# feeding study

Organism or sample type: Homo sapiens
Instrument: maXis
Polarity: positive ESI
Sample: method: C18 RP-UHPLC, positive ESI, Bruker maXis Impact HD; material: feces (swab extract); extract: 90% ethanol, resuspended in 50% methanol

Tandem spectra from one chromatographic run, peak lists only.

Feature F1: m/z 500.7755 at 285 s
73.024 ... 367, 87.038 ... 193, 89.054 ... 979, 102.061 ... 419, 124.073 ... 282, 133.078 ... 1000, 177.102 ... 360, 380.311 ... 758
381.314 ... 287, 382.324 ... 229

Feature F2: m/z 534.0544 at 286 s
73.025 ... 330, 80.051 ... 197, 87.040 ... 173, 89.056 ... 919, 102.063 ... 367, 124.076 ... 342, 133.080 ... 1000, 144.071 ... 81
146.088 ... 94, 177.106 ... 340

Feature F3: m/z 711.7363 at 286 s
89.056 ... 532, 102.063 ... 215, 124.076 ... 264, 133.080 ... 1000, 144.071 ... 129, 146.087 ... 138, 155.093 ... 126, 166.083 ... 128
177.106 ... 487, 221.130 ... 122

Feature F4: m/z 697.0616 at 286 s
73.025 ... 105, 87.040 ... 134, 89.056 ... 599, 102.063 ... 196, 124.075 ... 268, 133.081 ... 1000, 144.072 ... 108, 155.092 ... 129
166.083 ... 141, 177.105 ... 450

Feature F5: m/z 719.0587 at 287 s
89.056 ... 555, 102.064 ... 150, 124.076 ... 186, 133.080 ... 1000, 144.071 ... 257, 146.088 ... 134, 166.083 ... 284, 177.105 ... 518
188.095 ... 147, 221.130 ... 157

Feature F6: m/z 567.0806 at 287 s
73.027 ... 214, 80.053 ... 167, 87.042 ... 142, 89.058 ... 729, 102.065 ... 366, 124.078 ... 323, 133.083 ... 1000, 146.090 ... 132
155.095 ... 86, 177.108 ... 376

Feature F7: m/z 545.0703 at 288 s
73.027 ... 278, 80.053 ... 214, 87.042 ... 118, 89.057 ... 787, 102.065 ... 422, 124.078 ... 375, 133.083 ... 1000, 134.086 ... 79
146.090 ... 140, 177.108 ... 392

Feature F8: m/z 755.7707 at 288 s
87.042 ... 119, 89.057 ... 604, 102.065 ... 238, 124.077 ... 290, 133.083 ... 1000, 144.074 ... 161, 146.091 ... 144, 166.086 ... 178
177.108 ... 480, 221.132 ... 134

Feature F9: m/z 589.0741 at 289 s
73.024 ... 219, 80.050 ... 163, 87.039 ... 151, 89.054 ... 756, 102.061 ... 372, 124.073 ... 337, 133.078 ... 1000, 146.085 ... 128
155.090 ... 81, 177.102 ... 365

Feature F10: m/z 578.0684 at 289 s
73.024 ... 191, 80.050 ... 180, 87.039 ... 142, 89.054 ... 739, 102.061 ... 390, 124.073 ... 357, 133.078 ... 1000, 146.085 ... 131
155.090 ... 91, 177.102 ... 405

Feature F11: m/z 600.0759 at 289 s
73.024 ... 194, 80.050 ... 163, 87.039 ... 141, 89.054 ... 743, 102.061 ... 368, 124.073 ... 387, 133.078 ... 1000, 146.085 ... 144
155.090 ... 90, 177.102 ... 394

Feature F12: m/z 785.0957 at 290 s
89.055 ... 569, 102.062 ... 229, 124.073 ... 320, 133.078 ... 1000, 144.069 ... 178, 146.086 ... 130, 155.091 ... 119, 166.080 ... 142
177.102 ... 450, 221.126 ... 128
